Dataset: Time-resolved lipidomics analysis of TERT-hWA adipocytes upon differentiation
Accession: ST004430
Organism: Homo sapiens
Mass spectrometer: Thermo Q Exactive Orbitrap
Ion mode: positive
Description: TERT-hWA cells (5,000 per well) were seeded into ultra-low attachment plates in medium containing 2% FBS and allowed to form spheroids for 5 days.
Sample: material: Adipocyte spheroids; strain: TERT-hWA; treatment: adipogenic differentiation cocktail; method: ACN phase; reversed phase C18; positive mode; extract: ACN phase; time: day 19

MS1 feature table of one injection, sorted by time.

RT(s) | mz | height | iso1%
846 | 468.8908 | 5.8e4 | -
846 | 480.1587 | 4.2e4 | -
846 | 260.1941 | 4.0e4 | -
846 | 320.2437 | 4.0e4 | -
848 | 792.6721 | 7.4e4 | -
848 | 284.1862 | 4.3e4 | -
851 | 835.6679 | 1.2e5 | 56
851 | 319.2847 | 3.7e4 | -
856 | 402.8251 | 4.7e4 | -
856 | 1032.7742 | 4.4e4 | -
856 | 745.5952 | 4.2e4 | -
856 | 285.2429 | 3.6e4 | -
859 | 420.2603 | 4.8e4 | -
859 | 383.1692 | 4.1e4 | -
864 | 271.0332 | 7.6e4 | -
864 | 276.8788 | 4.7e4 | -
864 | 359.2545 | 4.6e4 | -
864 | 572.4366 | 4.3e4 | -
864 | 774.6344 | 4.1e4 | -
864 | 309.2839 | 3.7e4 | -
867 | 702.4137 | 4.6e4 | -
867 | 606.7880 | 3.8e4 | -
867 | 322.2956 | 3.8e4 | -
867 | 536.8787 | 3.6e4 | -
869 | 806.6495 | 7.9e4 | -
869 | 400.8282 | 4.3e4 | -
869 | 536.8038 | 4.1e4 | -
877 | 409.2725 | 5.3e4 | -
877 | 470.8128 | 4.0e4 | -
880 | 278.1317 | 3.6e4 | -
880 | 353.1575 | 3.4e4 | -
883 | 326.2543 | 4.6e4 | -
883 | 338.2692 | 3.9e4 | -
883 | 555.1778 | 3.7e4 | -
883 | 630.8062 | 3.7e4 | -
883 | 352.9841 | 3.6e4 | -
885 | 809.6519 | 4.8e4 | -
885 | 312.2530 | 4.7e4 | -
888 | 273.1392 | 4.1e4 | -
888 | 300.2538 | 4.1e4 | -
888 | 277.1781 | 3.6e4 | -
891 | 789.6771 | 5.5e4 | -
891 | 431.2383 | 5.0e4 | -
891 | 285.2429 | 3.5e4 | -
891 | 330.2642 | 3.5e4 | -
894 | 538.8004 | 3.8e4 | -
894 | 305.2529 | 3.6e4 | -
896 | 381.3415 | 4.0e4 | -
896 | 283.1757 | 3.9e4 | -
896 | 406.3297 | 3.4e4 | -
899 | 801.3066 | 8.7e4 | -
899 | 800.3061 | 8.5e4 | -
899 | 284.1862 | 4.7e4 | -
899 | 332.0060 | 4.6e4 | -
899 | 389.3466 | 4.4e4 | -
899 | 420.9687 | 3.7e4 | -
902 | 645.5439 | 8.1e4 | -
902 | 640.5887 | 5.4e4 | -
902 | 320.2437 | 3.9e4 | -
902 | 427.8473 | 3.7e4 | -
902 | 697.8502 | 3.6e4 | -
905 | 694.7196 | 7.8e4 | -
905 | 268.1547 | 6.2e4 | -
905 | 631.5548 | 5.3e4 | -
905 | 625.8504 | 4.4e4 | -
907 | 708.6153 | 5.5e4 | -
907 | 713.5704 | 5.3e4 | -
907 | 378.3583 | 4.5e4 | -
907 | 258.2069 | 4.1e4 | -
907 | 765.5788 | 3.8e4 | -
910 | 421.8891 | 4.0e4 | -
910 | 310.2009 | 3.9e4 | -
910 | 338.2691 | 3.9e4 | -
910 | 342.3007 | 3.8e4 | -
912 | 619.5284 | 8.6e4 | -
912 | 536.8787 | 4.0e4 | -
915 | 704.5318 | 1.2e5 | -
915 | 513.3719 | 4.9e4 | -
915 | 688.2011 | 4.0e4 | -
918 | 310.2230 | 5.2e4 | -
918 | 260.1941 | 4.6e4 | -
918 | 476.9053 | 4.0e4 | -
918 | 305.2520 | 3.8e4 | -
921 | 820.7795 | 5.4e4 | -
923 | 322.2230 | 4.6e4 | -
923 | 327.3820 | 4.0e4 | -
923 | 429.3197 | 3.9e4 | -
923 | 359.2544 | 3.9e4 | -
923 | 888.7680 | 3.7e4 | -
926 | 257.1000 | 4.9e4 | -
926 | 708.8194 | 4.1e4 | -
926 | 295.9429 | 3.7e4 | -
929 | 801.6863 | 9.0e4 | 54
931 | 286.2745 | 4.3e4 | -
931 | 278.1319 | 4.2e4 | -
931 | 448.3508 | 3.7e4 | -
934 | 326.2543 | 4.1e4 | -
934 | 495.8346 | 4.1e4 | -
939 | 677.5128 | 8.8e4 | -
939 | 538.8007 | 3.9e4 | -
